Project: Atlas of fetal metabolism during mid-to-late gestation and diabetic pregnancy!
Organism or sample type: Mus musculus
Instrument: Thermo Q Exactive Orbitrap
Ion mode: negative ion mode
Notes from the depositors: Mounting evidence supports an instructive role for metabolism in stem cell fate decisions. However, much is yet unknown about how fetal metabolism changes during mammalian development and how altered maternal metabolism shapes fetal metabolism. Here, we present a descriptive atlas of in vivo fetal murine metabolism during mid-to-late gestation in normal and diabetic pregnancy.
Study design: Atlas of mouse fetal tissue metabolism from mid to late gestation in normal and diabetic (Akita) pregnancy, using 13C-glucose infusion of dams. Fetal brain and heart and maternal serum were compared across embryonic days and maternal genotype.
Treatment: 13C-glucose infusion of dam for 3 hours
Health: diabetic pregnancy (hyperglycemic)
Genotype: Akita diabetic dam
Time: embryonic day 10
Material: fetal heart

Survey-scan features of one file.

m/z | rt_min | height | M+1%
86.036 | 6.63 | 3.1e4 | -
408.110 | 6.63 | 2.8e4 | -
394.958 | 6.63 | 2.0e4 | -
164.954 | 6.63 | 1.9e4 | -
316.003 | 6.69 | 3.6e5 | -
325.094 | 6.69 | 3.5e5 | 13
318.001 | 6.69 | 3.4e5 | -
279.053 | 6.69 | 2.9e5 | -
142.916 | 6.69 | 2.4e5 | -
140.918 | 6.69 | 2.3e5 | -
192.988 | 6.69 | 1.4e5 | -
211.001 | 6.69 | 1.2e5 | -
135.047 | 6.69 | 1.1e5 | -
271.067 | 6.69 | 1.0e5 | -
324.098 | 6.69 | 9.6e4 | -
278.056 | 6.69 | 7.6e4 | -
210.004 | 6.69 | 4.0e4 | -
808.118 | 6.69 | 4.0e4 | -
456.131 | 6.69 | 3.8e4 | -
403.555 | 6.69 | 3.8e4 | -
353.089 | 6.69 | 3.5e4 | -
166.061 | 6.69 | 3.5e4 | -
214.783 | 6.69 | 3.4e4 | -
184.081 | 6.69 | 2.7e4 | -
330.861 | 6.74 | 1.4e5 | -
332.859 | 6.74 | 1.4e5 | -
317.109 | 6.74 | 1.4e5 | 16
253.884 | 6.74 | 7.9e4 | -
134.986 | 6.74 | 7.6e4 | -
255.881 | 6.74 | 7.4e4 | -
196.074 | 6.74 | 6.8e4 | -
345.104 | 6.74 | 6.3e4 | -
256.879 | 6.74 | 6.0e4 | -
167.020 | 6.79 | 2.8e5 | -
305.045 | 6.79 | 2.4e5 | 13
269.015 | 6.79 | 1.5e5 | -
267.018 | 6.79 | 1.1e5 | -
376.866 | 6.79 | 1.0e5 | -
303.002 | 6.79 | 9.2e4 | -
187.091 | 6.79 | 8.0e4 | -
374.868 | 6.79 | 7.9e4 | -
206.952 | 6.79 | 7.5e4 | -
215.012 | 6.79 | 6.7e4 | -
181.025 | 6.79 | 3.5e4 | -
362.046 | 6.79 | 2.7e4 | -
201.076 | 6.84 | 3.2e5 | -
182.824 | 6.84 | 2.7e5 | -
238.960 | 6.84 | 1.7e5 | -
316.981 | 6.84 | 1.6e5 | -
96.994 | 6.84 | 1.6e5 | -
292.004 | 6.84 | 1.5e5 | -
290.007 | 6.84 | 1.5e5 | -
363.023 | 6.84 | 1.4e5 | 37
96.980 | 6.84 | 1.4e5 | -
184.822 | 6.84 | 1.3e5 | -
180.826 | 6.84 | 1.2e5 | -
217.013 | 6.84 | 7.1e4 | -
110.975 | 6.84 | 6.8e4 | -
320.077 | 6.84 | 6.5e4 | -
349.963 | 6.84 | 5.0e4 | -
163.002 | 6.84 | 4.5e4 | -
362.027 | 6.84 | 4.1e4 | -
117.029 | 6.84 | 4.0e4 | -
212.056 | 6.84 | 3.4e4 | -
194.835 | 6.84 | 3.1e4 | -
406.129 | 6.90 | 3.6e5 | 19
178.071 | 6.90 | 3.3e5 | -
329.922 | 6.90 | 3.2e5 | -
146.866 | 6.90 | 2.7e5 | -
144.869 | 6.90 | 2.7e5 | -
284.049 | 6.90 | 2.5e5 | -
225.065 | 6.90 | 2.1e5 | -
220.058 | 6.90 | 1.9e5 | -
320.092 | 6.90 | 1.9e5 | -
140.871 | 6.90 | 1.9e5 | -
132.885 | 6.90 | 1.9e5 | -
152.883 | 6.90 | 1.7e5 | -
276.932 | 6.90 | 1.6e5 | -
232.924 | 6.90 | 1.5e5 | -
236.963 | 6.90 | 1.5e5 | -
96.965 | 6.90 | 1.5e5 | -
238.007 | 6.90 | 1.4e5 | -
313.040 | 6.90 | 1.3e5 | -
336.898 | 6.90 | 1.2e5 | -
108.901 | 6.90 | 1.2e5 | -
282.119 | 6.90 | 1.1e5 | -
205.075 | 6.90 | 1.1e5 | -
207.067 | 6.90 | 1.0e5 | -
148.863 | 6.90 | 1.0e5 | -
132.867 | 6.90 | 7.8e4 | -
390.886 | 6.90 | 7.6e4 | -
378.082 | 6.90 | 7.4e4 | -
291.066 | 6.90 | 7.3e4 | -
406.902 | 6.90 | 7.1e4 | -
349.016 | 6.90 | 6.8e4 | -
168.835 | 6.90 | 6.8e4 | -
135.033 | 6.90 | 6.8e4 | -
195.015 | 6.90 | 6.7e4 | -
222.055 | 6.90 | 6.5e4 | -
96.964 | 6.90 | 6.3e4 | -
156.042 | 6.90 | 5.9e4 | -
222.065 | 6.90 | 5.8e4 | -
134.893 | 6.90 | 5.1e4 | -
249.047 | 6.90 | 4.9e4 | -
134.864 | 6.90 | 4.5e4 | -
161.056 | 6.90 | 4.4e4 | -
229.071 | 6.90 | 4.3e4 | -
242.103 | 6.90 | 4.3e4 | -
98.953 | 6.90 | 3.1e4 | -
166.860 | 6.90 | 2.8e4 | -
193.013 | 6.95 | 3.7e5 | -
198.954 | 6.95 | 2.9e5 | -
304.016 | 6.95 | 2.6e5 | -
218.940 | 6.95 | 2.6e5 | -
196.064 | 6.95 | 2.5e5 | -
72.942 | 6.95 | 2.3e5 | -
311.912 | 6.95 | 2.1e5 | -
306.013 | 6.95 | 1.9e5 | -
258.921 | 6.95 | 1.9e5 | -
209.066 | 6.95 | 1.7e5 | -
346.891 | 6.95 | 1.7e5 | -
150.886 | 6.95 | 1.6e5 | -
74.023 | 6.95 | 1.6e5 | -
254.938 | 6.95 | 1.6e5 | -
321.049 | 6.95 | 1.6e5 | -
211.931 | 6.95 | 1.6e5 | -
189.087 | 6.95 | 1.5e5 | -
176.056 | 6.95 | 1.4e5 | -
72.008 | 6.95 | 1.3e5 | -
70.945 | 6.95 | 1.2e5 | -
195.010 | 6.95 | 1.2e5 | -
132.945 | 6.95 | 1.2e5 | -
98.954 | 6.95 | 1.1e5 | -
110.898 | 6.95 | 1.1e5 | -
250.050 | 6.95 | 1.1e5 | -
280.104 | 6.95 | 1.1e5 | -
211.973 | 6.95 | 1.1e5 | -
212.928 | 6.95 | 1.0e5 | -
229.083 | 6.95 | 9.5e4 | -
361.974 | 6.95 | 9.1e4 | -
251.945 | 6.95 | 8.9e4 | -
572.080 | 6.95 | 8.4e4 | -
363.971 | 6.95 | 8.2e4 | -
188.092 | 6.95 | 7.9e4 | -
358.126 | 6.95 | 7.7e4 | -
154.880 | 6.95 | 7.5e4 | -
330.061 | 6.95 | 7.4e4 | -
114.030 | 6.95 | 7.4e4 | -
191.066 | 6.95 | 6.9e4 | -
256.049 | 6.95 | 6.7e4 | -
210.841 | 6.95 | 6.2e4 | -
74.939 | 6.95 | 5.9e4 | -
98.939 | 6.95 | 5.7e4 | -
346.056 | 6.95 | 5.7e4 | -
315.905 | 6.95 | 5.5e4 | -
196.833 | 6.95 | 5.5e4 | -
268.801 | 6.95 | 5.4e4 | -
308.010 | 6.95 | 5.0e4 | -
251.054 | 6.95 | 4.0e4 | -
208.845 | 6.95 | 3.5e4 | -
206.020 | 6.95 | 3.2e4 | -
168.857 | 6.95 | 3.1e4 | -
212.839 | 6.95 | 3.0e4 | -
326.065 | 7.00 | 3.0e5 | -
176.009 | 7.00 | 2.6e5 | -
216.030 | 7.00 | 2.4e5 | -
242.034 | 7.00 | 2.4e5 | -
181.028 | 7.00 | 2.1e5 | -
290.088 | 7.00 | 1.9e5 | -
318.010 | 7.00 | 1.8e5 | -
220.937 | 7.00 | 1.7e5 | -
118.064 | 7.00 | 1.7e5 | -
361.007 | 7.00 | 1.6e5 | -
182.049 | 7.00 | 1.3e5 | -
344.075 | 7.00 | 1.2e5 | -
273.101 | 7.00 | 1.2e5 | -
171.065 | 7.00 | 1.1e5 | -
282.034 | 7.00 | 1.1e5 | -
184.061 | 7.00 | 1.1e5 | -
328.062 | 7.00 | 1.0e5 | -
213.971 | 7.00 | 9.2e4 | -
160.841 | 7.00 | 8.3e4 | -
650.138 | 7.00 | 8.0e4 | -
178.006 | 7.00 | 7.9e4 | -
172.040 | 7.00 | 7.9e4 | -
192.050 | 7.00 | 7.6e4 | -
102.018 | 7.00 | 7.3e4 | -
392.113 | 7.00 | 6.7e4 | -
98.992 | 7.00 | 6.6e4 | -
132.953 | 7.00 | 6.6e4 | -
100.970 | 7.00 | 6.2e4 | -
250.093 | 7.00 | 6.1e4 | -
325.027 | 7.00 | 6.0e4 | -
362.956 | 7.00 | 6.0e4 | -
364.953 | 7.00 | 5.9e4 | -
98.956 | 7.00 | 5.9e4 | -
141.979 | 7.00 | 5.5e4 | -
360.011 | 7.00 | 4.9e4 | -
156.004 | 7.00 | 4.9e4 | -
417.179 | 7.00 | 4.9e4 | -
216.087 | 7.00 | 4.9e4 | -
241.029 | 7.00 | 4.4e4 | -
214.072 | 7.00 | 4.1e4 | -
126.902 | 7.00 | 3.5e4 | -
231.087 | 7.00 | 3.2e4 | -
169.833 | 7.00 | 3.2e4 | -
98.979 | 7.00 | 3.1e4 | -
130.956 | 7.06 | 1.8e5 | -
96.958 | 7.06 | 1.7e5 | -
222.046 | 7.06 | 1.5e5 | -
170.832 | 7.06 | 1.3e5 | -
195.080 | 7.06 | 1.2e5 | -
139.014 | 7.06 | 1.1e5 | -
217.064 | 7.06 | 1.1e5 | -
179.034 | 7.06 | 1.0e5 | -
177.040 | 7.06 | 9.1e4 | -
227.951 | 7.06 | 8.8e4 | -
239.077 | 7.06 | 8.3e4 | -
216.050 | 7.06 | 8.2e4 | -
216.993 | 7.06 | 8.0e4 | -
344.092 | 7.06 | 7.2e4 | -
172.829 | 7.06 | 6.2e4 | -
229.948 | 7.06 | 5.7e4 | -
171.077 | 7.06 | 5.1e4 | -
157.025 | 7.06 | 4.6e4 | -
199.060 | 7.06 | 4.3e4 | -
209.029 | 7.06 | 3.4e4 | -
265.002 | 7.11 | 3.5e5 | -
215.022 | 7.11 | 2.3e5 | -
262.987 | 7.11 | 2.1e5 | -
350.031 | 7.11 | 1.9e5 | -
263.990 | 7.11 | 1.5e5 | -
261.992 | 7.11 | 1.4e5 | -
96.994 | 7.11 | 1.2e5 | -
376.066 | 7.11 | 1.2e5 | -
298.114 | 7.11 | 1.2e5 | -
352.028 | 7.11 | 1.1e5 | -
161.008 | 7.11 | 7.6e4 | -
407.989 | 7.11 | 6.2e4 | -
186.113 | 7.11 | 5.4e4 | -
409.987 | 7.11 | 5.2e4 | -
217.114 | 7.11 | 5.0e4 | -
193.002 | 7.11 | 4.8e4 | -
74.961 | 7.11 | 3.9e4 | -
189.076 | 7.16 | 2.3e5 | -
215.115 | 7.16 | 1.6e5 | -
233.030 | 7.16 | 9.3e4 | -
201.071 | 7.16 | 9.1e4 | -
162.838 | 7.16 | 7.8e4 | -
195.123 | 7.16 | 7.5e4 | -
206.009 | 7.16 | 7.4e4 | -
395.012 | 7.16 | 4.6e4 | -
72.992 | 7.16 | 4.0e4 | -
130.086 | 7.16 | 3.8e4 | -
281.249 | 7.16 | 3.0e4 | -
232.025 | 7.16 | 2.6e4 | -
383.100 | 7.21 | 3.7e5 | 22
347.075 | 7.21 | 1.7e5 | 13
293.010 | 7.21 | 1.4e5 | -
381.072 | 7.21 | 1.3e5 | -
215.075 | 7.21 | 9.6e4 | -
166.038 | 7.21 | 9.5e4 | -
375.114 | 7.21 | 8.9e4 | -
382.103 | 7.21 | 8.7e4 | -
138.018 | 7.21 | 8.5e4 | -
205.071 | 7.21 | 6.8e4 | -
295.007 | 7.21 | 5.1e4 | -
221.063 | 7.21 | 3.2e4 | -
233.066 | 7.21 | 2.1e4 | -
215.043 | 7.27 | 2.3e5 | -
256.095 | 7.27 | 1.8e5 | -
215.041 | 7.27 | 1.6e5 | -
182.020 | 7.27 | 1.6e5 | -
190.031 | 7.27 | 1.1e5 | -
215.049 | 7.27 | 6.2e4 | -
377.002 | 7.27 | 6.1e4 | -
208.024 | 7.27 | 4.2e4 | -
226.048 | 7.27 | 3.8e4 | -
427.126 | 7.27 | 3.7e4 | -
334.125 | 7.27 | 3.4e4 | -
195.810 | 7.32 | 3.6e5 | -
335.095 | 7.32 | 2.7e5 | 20
199.804 | 7.32 | 2.4e5 | -
92.033 | 7.32 | 1.6e5 | -
131.034 | 7.32 | 1.4e5 | -
273.000 | 7.32 | 1.1e5 | -
310.126 | 7.32 | 8.5e4 | -
408.044 | 7.32 | 7.6e4 | -
382.048 | 7.32 | 6.7e4 | -
486.021 | 7.32 | 5.4e4 | -
372.130 | 7.32 | 4.9e4 | -
389.120 | 7.32 | 4.5e4 | -
237.061 | 7.32 | 4.4e4 | -
167.065 | 7.32 | 3.9e4 | -
119.034 | 7.37 | 3.7e5 | 12
330.076 | 7.37 | 2.4e5 | -
505.106 | 7.37 | 2.1e5 | -
373.125 | 7.37 | 2.1e5 | 18
242.051 | 7.37 | 1.8e5 | -
630.120 | 7.37 | 1.8e5 | -
103.998 | 7.37 | 1.6e5 | -
318.076 | 7.37 | 1.4e5 | -
187.060 | 7.37 | 1.4e5 | -
138.030 | 7.37 | 1.1e5 | -
755.136 | 7.37 | 1.0e5 | -
440.037 | 7.37 | 1.0e5 | -
90.026 | 7.37 | 8.8e4 | -
118.040 | 7.37 | 7.9e4 | -
359.120 | 7.37 | 5.4e4 | -
125.017 | 7.37 | 4.9e4 | -
105.037 | 7.37 | 4.7e4 | -
182.065 | 7.37 | 4.5e4 | -
220.002 | 7.37 | 4.4e4 | -
353.089 | 7.37 | 4.1e4 | -
182.929 | 7.37 | 4.0e4 | -
222.062 | 7.37 | 3.9e4 | -
123.047 | 7.37 | 3.9e4 | -
171.102 | 7.37 | 3.9e4 | -
404.113 | 7.37 | 3.7e4 | -
194.045 | 7.37 | 3.2e4 | -
241.217 | 7.37 | 2.8e4 | -
237.091 | 7.37 | 2.4e4 | -
71.013 | 7.43 | 2.8e5 | -
91.049 | 7.43 | 2.5e5 | -
143.034 | 7.43 | 2.5e5 | 13
366.109 | 7.43 | 2.0e5 | -
231.098 | 7.43 | 1.4e5 | -
364.092 | 7.43 | 1.2e5 | -
185.075 | 7.43 | 1.2e5 | -
147.067 | 7.43 | 1.1e5 | -
370.115 | 7.43 | 1.1e5 | 30
436.113 | 7.43 | 1.1e5 | -
232.082 | 7.43 | 7.1e4 | -
880.150 | 7.43 | 6.5e4 | -
102.027 | 7.43 | 6.2e4 | -
492.120 | 7.43 | 5.3e4 | -
207.989 | 7.43 | 5.0e4 | -
95.013 | 7.43 | 4.6e4 | -
228.081 | 7.43 | 4.3e4 | -
329.124 | 7.43 | 4.0e4 | -
220.146 | 7.43 | 3.2e4 | -
195.029 | 7.43 | 3.2e4 | -
185.056 | 7.43 | 2.0e4 | -
307.080 | 7.48 | 2.2e5 | 19
163.999 | 7.48 | 2.1e5 | -
167.996 | 7.48 | 5.7e4 | -
243.027 | 7.48 | 5.0e4 | -
95.975 | 7.48 | 4.8e4 | -
91.030 | 7.48 | 4.5e4 | -
455.091 | 7.48 | 4.4e4 | -
182.009 | 7.48 | 3.9e4 | -
201.040 | 7.48 | 3.8e4 | -
109.015 | 7.48 | 3.6e4 | -
99.007 | 7.48 | 3.5e4 | -
93.033 | 7.48 | 2.7e4 | -
999.109 | 7.53 | 1.7e5 | -
190.014 | 7.53 | 1.6e5 | -
182.955 | 7.53 | 1.1e5 | -
936.603 | 7.53 | 7.7e4 | -
811.588 | 7.53 | 7.5e4 | 78
874.597 | 7.53 | 6.1e4 | -
106.979 | 7.53 | 5.8e4 | -
205.159 | 7.53 | 4.1e4 | -
125.964 | 7.53 | 3.8e4 | -
81.952 | 7.53 | 3.6e4 | -
812.090 | 7.53 | 3.6e4 | 160
113.060 | 7.53 | 2.7e4 | -
376.032 | 7.53 | 2.2e4 | -
124.000 | 7.58 | 3.5e5 | -
325.125 | 7.58 | 3.0e5 | 19
123.996 | 7.58 | 2.6e5 | -
124.014 | 7.58 | 2.6e5 | -
124.027 | 7.58 | 2.1e5 | -
374.036 | 7.58 | 1.9e5 | -
771.063 | 7.58 | 1.0e5 | 22
250.020 | 7.58 | 8.9e4 | -
73.568 | 7.58 | 7.5e4 | -
294.096 | 7.58 | 6.0e4 | -
249.033 | 7.58 | 5.6e4 | -
137.026 | 7.58 | 5.6e4 | -
145.066 | 7.58 | 5.5e4 | -
248.917 | 7.58 | 5.1e4 | -
197.975 | 7.58 | 4.4e4 | -
94.990 | 7.58 | 3.8e4 | -
128.006 | 7.58 | 3.8e4 | -
83.232 | 7.58 | 2.8e4 | -
337.091 | 7.58 | 2.4e4 | -
269.249 | 7.58 | 2.1e4 | -
145.036 | 7.58 | 2.0e4 | -
127.050 | 7.64 | 3.0e5 | -
124.017 | 7.64 | 1.7e5 | -
721.100 | 7.64 | 1.1e5 | -
110.007 | 7.64 | 1.1e5 | -
182.937 | 7.64 | 9.8e4 | -
170.045 | 7.64 | 9.2e4 | -
244.964 | 7.64 | 7.6e4 | -
846.114 | 7.64 | 6.9e4 | -
896.077 | 7.64 | 6.8e4 | -
257.103 | 7.64 | 6.7e4 | -
771.121 | 7.64 | 6.1e4 | -
